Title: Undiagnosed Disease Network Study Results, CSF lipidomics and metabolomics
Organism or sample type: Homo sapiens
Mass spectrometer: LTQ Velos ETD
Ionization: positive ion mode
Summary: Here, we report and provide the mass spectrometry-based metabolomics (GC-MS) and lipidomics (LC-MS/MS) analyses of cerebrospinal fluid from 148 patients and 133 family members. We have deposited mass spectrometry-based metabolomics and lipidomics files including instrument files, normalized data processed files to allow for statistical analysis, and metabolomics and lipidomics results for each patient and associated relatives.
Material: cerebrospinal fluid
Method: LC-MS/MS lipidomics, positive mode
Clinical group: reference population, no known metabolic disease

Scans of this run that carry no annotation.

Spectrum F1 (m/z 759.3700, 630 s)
#,m/z,RelativeIntensity
1,97.9447,45
2,106.0893,43
3,139.0061,46
4,219.1749,296
5,248.8499,54
6,257.2148,47
7,271.8424,47
8,304.0998,52
9,374.2075,66
10,387.1498,113
11,407.2578,64
12,483.6683,49
13,506.2287,65
14,541.3083,62
15,559.0643,52
16,579.2048,139
17,589.1860,121
18,617.2155,80
19,635.2626,96
20,645.2527,547
21,701.3154,999
22,759.3766,181

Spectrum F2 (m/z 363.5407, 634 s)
#,m/z,RelativeIntensity
1,90.1261,999
2,126.9431,351
3,149.0249,577
4,182.1031,418
5,196.2423,415
6,204.9383,666
7,347.7341,421

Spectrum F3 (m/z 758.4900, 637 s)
#,m/z,RelativeIntensity
1,219.1574,102
2,281.0120,185
3,374.2709,256
4,429.1688,149
5,503.1186,125
6,505.2571,999
7,664.4663,75
8,673.2334,149
9,674.1468,96
10,698.3096,416
11,699.2821,163
12,700.6522,113
13,701.3264,455
14,702.4366,420
15,713.8737,85
16,716.3068,101
17,725.4224,280
18,726.3988,375
19,729.7404,78
20,739.6022,190
21,740.4966,212
22,741.5419,164

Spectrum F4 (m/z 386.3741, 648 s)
#,m/z,RelativeIntensity
1,113.1096,62
2,123.0521,69
3,225.1806,72
4,252.0951,63
5,254.1889,89
6,255.1942,107
7,256.2944,59
8,266.3020,52
9,309.1742,52
10,310.2978,61
11,313.2971,51
12,326.1289,175
13,327.2286,110
14,331.0709,256
15,341.3814,134
16,345.2704,61
17,349.3104,90
18,350.0948,56
19,365.7078,59
20,368.2052,609
21,369.1291,999
22,369.8430,92

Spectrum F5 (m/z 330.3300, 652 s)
#,m/z,RelativeIntensity
1,311.3555,83
2,312.2924,999
3,313.2881,731
4,313.9835,30

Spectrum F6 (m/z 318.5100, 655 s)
#,m/z,RelativeIntensity
1,95.1402,999
2,111.1888,903
3,127.1711,413
4,143.2672,224
5,202.2342,31
6,207.4137,256
7,223.4240,307

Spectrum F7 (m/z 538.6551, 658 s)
#,m/z,RelativeIntensity
1,131.1120,41
2,132.0959,415
3,132.1182,242
4,146.1117,529
5,205.1489,22
6,206.1551,999
7,207.1590,25
8,238.1814,114

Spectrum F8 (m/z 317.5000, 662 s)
#,m/z,RelativeIntensity
1,94.1240,166
2,97.1313,178
3,108.0954,162
4,109.1287,117
5,111.1526,999
6,121.1389,92
7,128.0603,173
8,135.1637,182
9,143.1355,89
10,149.1944,330
11,163.2144,104
12,189.0428,120
13,190.2377,283
14,203.2455,133
15,213.2241,105
16,217.1060,87
17,247.2540,90
18,257.1128,176
19,261.3155,284
20,297.7477,97
21,299.3185,657

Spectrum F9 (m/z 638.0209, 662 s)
#,m/z,RelativeIntensity
1,227.2001,69
2,235.2333,35
3,245.8250,41
4,274.7852,43
5,329.2417,60
6,330.2459,105
7,331.2515,53
8,337.0236,87
9,393.0870,210
10,396.0446,32
11,525.1802,414
12,526.1849,188
13,581.2415,999
14,582.2463,659

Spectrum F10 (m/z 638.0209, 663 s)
#,m/z,RelativeIntensity
1,525.2313,43
2,577.7739,22
3,581.2207,999
4,582.2966,655
5,619.4719,24
6,620.5073,30
7,629.2559,68

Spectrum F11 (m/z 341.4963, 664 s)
#,m/z,RelativeIntensity
1,74.0760,636
2,171.0777,205
3,181.0796,159
4,183.1268,207
5,185.0166,192
6,186.9799,156
7,195.0809,148
8,199.0410,199
9,209.1111,281
10,223.0742,184
11,237.1934,214
12,243.2022,157
13,253.2221,259
14,255.1548,155
15,257.0754,273
16,267.2339,201
17,281.1870,327
18,283.2011,147
19,285.2279,263
20,295.1730,194
21,299.3141,209
22,323.2646,999

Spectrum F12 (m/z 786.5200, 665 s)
#,m/z,RelativeIntensity
1,109.0278,334
2,143.9189,352
3,268.3123,357
4,271.1783,370
5,295.1609,367
6,311.2955,419
7,321.3881,357
8,374.2023,488
9,415.7102,321
10,435.2451,942
11,469.0218,338
12,470.8398,355
13,520.1046,350
14,533.2233,999
15,651.1913,323
16,724.2457,327

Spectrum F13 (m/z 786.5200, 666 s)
#,m/z,RelativeIntensity
1,308.9238,78
2,374.1818,186
3,466.2021,73
4,468.1899,230
5,486.7830,119
6,502.1362,348
7,533.1827,999
8,568.1858,162
9,625.5041,148
10,701.0602,125
11,704.5056,73
12,726.5137,148
13,728.2961,549
14,729.3989,72
15,730.3218,117
16,742.6496,99
17,750.4257,90
18,751.2497,96
19,754.6691,80
20,766.1864,92
21,768.3982,209
22,769.6592,216

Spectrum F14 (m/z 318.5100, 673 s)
#,m/z,RelativeIntensity
1,79.9617,97
2,95.0812,999
3,97.0860,104
4,105.1014,38
5,111.0853,827
6,121.1601,84
7,125.1458,94
8,126.1417,89
9,134.0692,47
10,149.1795,113
11,156.2018,74
12,157.1512,40
13,166.1871,52
14,175.2242,221
15,188.1921,50
16,214.2082,53
17,240.8574,54
18,266.9518,105
19,287.2631,102
20,315.7064,53

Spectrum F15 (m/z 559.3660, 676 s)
#,m/z,RelativeIntensity
1,195.1862,59
2,213.1789,71
3,240.2420,62
4,275.0306,75
5,359.7813,123
6,404.4293,80
7,413.1336,71
8,429.3275,143
9,441.1855,73
10,474.0127,103
11,483.3774,95
12,485.3751,59
13,499.1943,337
14,500.3373,104
15,501.3094,125
16,503.3560,60
17,517.3994,80
18,523.1079,148
19,527.4387,88
20,540.4853,156
21,541.4124,999
22,542.5959,641

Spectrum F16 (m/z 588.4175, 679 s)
#,m/z,RelativeIntensity
1,253.2865,157
2,299.2594,121
3,305.0170,110
4,348.7693,130
5,388.3321,116
6,443.0371,109
7,491.1978,185
8,501.2485,798
9,503.1660,234
10,503.9520,109
11,505.8021,286
12,507.6620,135
13,528.2859,442
14,529.2131,190
15,530.1757,243
16,540.8495,170
17,552.4725,199
18,553.3975,447
19,566.4070,107
20,569.4515,460
21,570.3721,771
22,571.3258,999

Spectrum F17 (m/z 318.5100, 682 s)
#,m/z,RelativeIntensity
1,95.1085,999
2,111.1172,721
3,115.0852,61
4,134.1368,59
5,136.8477,43
6,143.1599,285
7,251.8882,44
8,262.7524,53
9,267.1540,52
10,301.0346,400
11,307.0060,44

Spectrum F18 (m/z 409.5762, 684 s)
#,m/z,RelativeIntensity
1,108.1235,53
2,109.0925,999

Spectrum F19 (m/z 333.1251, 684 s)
#,m/z,RelativeIntensity
1,277.0626,999
2,333.1254,827

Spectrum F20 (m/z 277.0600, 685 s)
#,m/z,RelativeIntensity
1,121.1332,98
2,123.1021,289
3,135.1193,131
4,136.1051,113
5,152.0926,80
6,165.1494,64
7,166.0898,145
8,177.2069,80
9,179.1470,95
10,193.1982,134
11,203.1653,136
12,207.1540,71
13,217.1952,291
14,218.2191,774
15,219.1935,856
16,221.2127,130
17,231.0124,188
18,235.0984,542
19,242.2999,112
20,249.1925,116
21,259.2403,999
22,260.2289,504

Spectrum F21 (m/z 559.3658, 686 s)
#,m/z,RelativeIntensity
1,391.4829,25
2,469.3123,22
3,503.2660,999
4,504.1723,62
5,523.5099,26
6,541.4724,101
7,542.4547,42
8,550.8082,34

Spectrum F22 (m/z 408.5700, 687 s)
#,m/z,RelativeIntensity
1,108.0957,541
2,109.1019,999
3,348.2577,103
4,366.2682,22

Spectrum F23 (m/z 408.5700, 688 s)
#,m/z,RelativeIntensity
1,108.0831,477
2,109.0697,999
3,348.4089,448
4,349.3084,38
5,390.4330,186
6,391.2170,32

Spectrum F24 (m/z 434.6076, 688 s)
#,m/z,RelativeIntensity
1,116.1009,22
2,133.1276,28
3,134.1337,999

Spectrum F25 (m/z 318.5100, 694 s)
#,m/z,RelativeIntensity
1,80.1087,295
2,93.1157,257
3,99.1035,663
4,141.1584,572
5,163.0620,248
6,164.1125,285
7,169.1185,190
8,174.2259,422
9,175.0124,658
10,191.2032,857
11,201.2549,328
12,203.1491,286
13,206.0085,583
14,232.1156,248
15,240.1800,277
16,261.9843,183
17,283.2174,247
18,290.2390,313
19,300.2591,999
20,301.2417,951

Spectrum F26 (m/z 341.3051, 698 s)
#,m/z,RelativeIntensity
1,95.1122,150
2,99.1147,12
3,103.1136,10
4,109.1223,119
5,111.1059,83
6,117.0549,10
7,123.0947,112
8,125.1495,25
9,137.1584,70
10,139.1754,9
11,151.1705,34
12,165.1727,24
13,179.1471,13
14,201.2310,12
15,249.2970,65
16,267.2867,220
17,285.3098,421
18,323.1666,10
19,341.3101,999

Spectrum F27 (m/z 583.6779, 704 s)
#,m/z,RelativeIntensity
1,219.2426,217
2,281.1536,97
3,283.1509,70
4,493.2840,134
5,495.3221,101
6,498.0267,196
7,498.9698,123
8,509.3064,130
9,510.2049,97
10,523.2701,280
11,523.9473,155
12,524.7862,552
13,525.5981,999
14,527.3221,130
15,539.2308,109
16,544.2170,77
17,545.4635,73
18,547.2382,135
19,551.4163,96
20,553.2585,157
21,565.3076,646
22,566.3046,289

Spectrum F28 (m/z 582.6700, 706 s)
#,m/z,RelativeIntensity
1,199.1833,100
2,283.3155,110
3,339.3540,110
4,372.3705,155
5,380.9044,142
6,421.4106,218
7,453.4689,140
8,480.9069,102
9,492.4421,163
10,498.0885,130
11,507.4335,108
12,519.3409,132
13,520.3531,112
14,522.0419,379
15,523.2825,583
16,524.4901,937
17,525.4915,352
18,526.2253,576
19,547.2504,166
20,564.4354,999
21,565.3635,714
22,566.2535,165

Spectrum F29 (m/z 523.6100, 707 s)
#,m/z,RelativeIntensity
1,133.0842,57
2,134.0905,37
3,136.1063,25
4,162.1106,51
5,163.0948,46
6,163.1170,494
7,164.1012,40
8,164.1232,574
9,173.0793,29
10,191.0894,32
11,191.1119,60
12,192.0959,38
13,192.1182,41
14,204.0992,130
15,205.1053,851
16,206.1115,999
17,207.1177,184
18,223.1383,234
19,224.1446,544
20,504.5967,72
21,505.6042,96
22,523.6126,34

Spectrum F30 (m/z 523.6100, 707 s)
#,m/z,RelativeIntensity
1,163.1130,36
2,164.1317,40
3,204.0980,28
4,205.1057,169
5,206.1180,190
6,207.1303,39
7,223.1631,213
8,224.1416,426
9,490.7081,344
10,491.5850,999
11,492.2317,34
